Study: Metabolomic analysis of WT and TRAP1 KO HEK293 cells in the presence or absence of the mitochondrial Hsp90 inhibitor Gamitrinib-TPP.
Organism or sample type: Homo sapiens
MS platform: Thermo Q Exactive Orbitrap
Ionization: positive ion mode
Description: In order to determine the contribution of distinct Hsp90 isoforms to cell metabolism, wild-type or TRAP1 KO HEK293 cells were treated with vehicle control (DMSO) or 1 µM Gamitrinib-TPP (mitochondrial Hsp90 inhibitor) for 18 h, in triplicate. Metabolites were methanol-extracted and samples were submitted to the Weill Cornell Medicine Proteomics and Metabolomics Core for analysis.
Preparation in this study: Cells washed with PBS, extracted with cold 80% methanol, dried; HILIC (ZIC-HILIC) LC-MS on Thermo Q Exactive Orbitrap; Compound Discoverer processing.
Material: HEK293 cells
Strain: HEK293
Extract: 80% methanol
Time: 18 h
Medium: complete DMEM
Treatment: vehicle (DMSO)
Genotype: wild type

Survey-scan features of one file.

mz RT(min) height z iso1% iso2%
272.091 10.72 2.8e5 - - -
144.048 10.72 2.8e5 - - -
147.076 10.74 9.2e8 1 6 1
130.050 10.74 3.6e8 1 5 1
171.076 10.74 2.4e7 - - -
131.053 10.74 1.9e7 1 2 -
84.044 10.74 8.3e6 1 4 -
148.073 10.74 6.9e6 1 5 -
101.071 10.74 4.9e6 1 5 -
225.054 10.74 1.3e6 - - -
340.047 10.74 6.0e5 - - -
365.105 10.74 5.3e5 - - -
179.041 10.74 2.8e5 - - -
293.145 10.76 2.9e6 1 9 -
169.986 10.76 1.2e6 - - -
441.069 10.76 6.5e5 - - -
565.157 10.76 3.9e5 - - -
85.052 10.76 2.7e5 - - -
147.084 10.78 5.6e6 - - -
147.086 10.78 1.8e6 - - -
152.032 10.78 1.4e6 - - -
147.087 10.78 1.1e6 - - -
316.055 10.78 1.0e6 - - -
361.182 10.78 5.2e5 - - -
358.164 10.78 4.2e5 - - -
185.960 10.78 3.0e5 - - -
131.053 10.80 1.8e7 1 12 -
147.071 10.80 6.1e6 - - -
130.046 10.80 2.3e6 - - -
172.080 10.80 1.8e6 - - -
147.064 10.80 7.7e5 - - -
130.042 10.80 5.0e5 - - -
169.058 10.82 4.1e7 1 6 1
185.032 10.82 6.5e6 1 5 7
212.095 10.82 3.3e6 1 8 -
86.096 10.82 2.7e6 - - -
315.127 10.82 2.4e6 1 11 -
151.047 10.82 2.1e6 - - -
338.037 10.82 4.0e5 - - -
130.061 10.82 3.2e5 - - -
506.088 10.82 2.8e5 - - -
147.100 10.84 3.2e5 - - -
90.055 10.86 4.5e6 - - -
133.061 10.86 3.5e6 - - -
170.058 10.88 5.5e6 - - -
191.040 10.88 4.4e6 1 6 -
76.039 10.88 2.1e6 - - -
359.091 10.88 9.3e5 1 13 -
337.109 10.88 9.1e5 1 17 -
248.035 10.88 7.5e5 - - -
178.059 10.88 5.7e5 - - -
234.077 10.88 4.1e5 - - -
527.142 10.88 3.4e5 - - -
316.126 10.88 2.9e5 - - -
131.053 10.90 9.1e6 - - -
86.096 10.90 2.7e6 1 6 -
318.129 10.90 2.6e6 1 15 1
104.071 10.90 1.7e6 1 5 -
155.042 10.90 1.3e6 - - -
130.046 10.90 9.7e5 - - -
125.071 10.90 7.3e5 - - -
207.014 10.90 6.5e5 - - -
114.091 10.91 2.3e6 - - -
192.039 10.91 3.3e5 - - -
133.061 10.93 6.2e6 1 5 1
76.039 10.93 4.5e6 - - -
177.025 10.93 8.3e5 - - -
117.066 10.93 4.0e5 - - -
345.075 10.93 2.7e5 - - -
100.112 10.97 3.1e5 1 8 -
132.077 11.00 7.9e7 - - -
126.022 11.00 4.4e6 - - -
118.086 11.00 3.8e6 1 5 -
129.066 11.00 3.4e6 - - -
116.070 11.00 2.8e6 - - -
114.066 11.00 1.8e6 - - -
162.112 11.00 1.2e6 - - -
147.072 11.00 1.1e6 - - -
136.062 11.00 9.6e5 1 5 14
137.046 11.00 6.6e5 - - -
123.055 11.00 6.4e5 1 9 -
130.159 11.00 6.4e5 - - -
258.110 11.00 4.3e5 - - -
104.107 11.00 3.8e5 - - -
134.081 11.00 3.1e5 - - -
170.092 11.00 2.8e5 - - -
686.098 11.04 6.4e5 1 25 7
664.116 11.06 3.7e6 1 25 -
309.129 11.08 1.9e7 1 12 2
284.080 11.08 5.4e5 1 10 5
291.118 11.08 4.1e5 1 14 -
331.111 11.10 1.3e7 1 13 2
347.085 11.10 1.8e6 1 12 6
353.093 11.10 4.2e5 1 14 -
206.077 11.12 3.1e5 1 12 -
227.114 11.14 9.0e5 1 10 -
222.055 11.14 2.8e5 - - -
105.042 11.18 5.5e5 1 7 -
106.050 11.20 3.3e6 1 3 1
272.080 11.20 7.1e5 1 9 5
